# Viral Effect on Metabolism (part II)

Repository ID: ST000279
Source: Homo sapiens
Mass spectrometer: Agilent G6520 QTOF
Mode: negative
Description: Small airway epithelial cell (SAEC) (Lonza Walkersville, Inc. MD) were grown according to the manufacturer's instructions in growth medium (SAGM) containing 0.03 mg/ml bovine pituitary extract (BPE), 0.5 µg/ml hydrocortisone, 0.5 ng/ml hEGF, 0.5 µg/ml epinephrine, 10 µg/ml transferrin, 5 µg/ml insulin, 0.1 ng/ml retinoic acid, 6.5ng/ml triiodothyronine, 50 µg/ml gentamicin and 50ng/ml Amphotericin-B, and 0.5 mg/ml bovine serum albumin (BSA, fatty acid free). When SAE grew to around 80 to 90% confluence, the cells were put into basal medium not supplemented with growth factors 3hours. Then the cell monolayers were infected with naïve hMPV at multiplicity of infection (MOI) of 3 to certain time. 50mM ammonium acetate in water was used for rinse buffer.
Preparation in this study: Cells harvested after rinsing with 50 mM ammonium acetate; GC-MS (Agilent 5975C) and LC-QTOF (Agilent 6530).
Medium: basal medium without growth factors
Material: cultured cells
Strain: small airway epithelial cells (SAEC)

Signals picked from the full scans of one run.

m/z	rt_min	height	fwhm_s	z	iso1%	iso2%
534.064	16.25	3.0e3	10	1	25	-
550.036	16.25	1.1e3	10	-	-	-
78.044	16.27	3.0e3	13	-	-	-
512.081	16.27	2.9e3	9	-	-	-
263.035	16.27	1.4e3	17	-	-	-
359.202	16.27	1.1e3	16	-	-	-
253.072	16.29	1.5e3	9	-	-	-
242.967	16.32	2.0e3	13	-	-	-
132.998	16.34	1.4e3	11	-	-	-
489.292	16.34	1.2e3	8	-	-	-
226.993	16.37	2.0e3	11	-	-	-
157.133	16.42	1.7e3	5	-	-	-
141.023	16.42	1.7e3	5	-	-	-
609.381	16.42	1.6e3	5	-	-	-
194.950	16.44	3.2e3	5	-	-	-
476.357	16.44	2.7e3	5	-	-	-
258.936	16.44	2.0e3	5	-	-	-
432.285	16.44	1.9e3	5	-	-	-
192.080	16.44	1.3e3	5	-	-	-
408.300	16.45	3.5e3	5	-	-	-
177.053	16.45	3.1e3	5	-	-	-
193.066	16.45	3.0e3	5	-	-	-
459.331	16.45	2.8e3	5	1	44	-
461.310	16.45	2.5e3	5	-	-	-
450.331	16.45	2.2e3	5	-	-	-
599.404	16.45	2.0e3	5	-	-	-
423.298	16.45	1.5e3	7	-	-	-
210.925	16.45	1.3e3	4	-	-	-
204.925	16.47	3.2e3	5	-	-	-
607.411	16.47	3.2e3	5	-	-	-
306.091	16.47	3.1e3	5	-	-	-
364.254	16.47	1.6e3	5	-	-	-
624.434	16.47	1.4e3	5	-	-	-
755.489	16.47	1.3e3	5	-	-	-
155.956	16.47	1.3e3	5	-	-	-
220.899	16.47	1.2e3	5	-	-	-
621.384	16.47	1.1e3	5	-	-	-
474.307	16.47	1.1e3	5	-	-	-
123.034	16.52	2.1e3	25	-	-	-
337.236	16.52	1.2e3	11	-	-	-
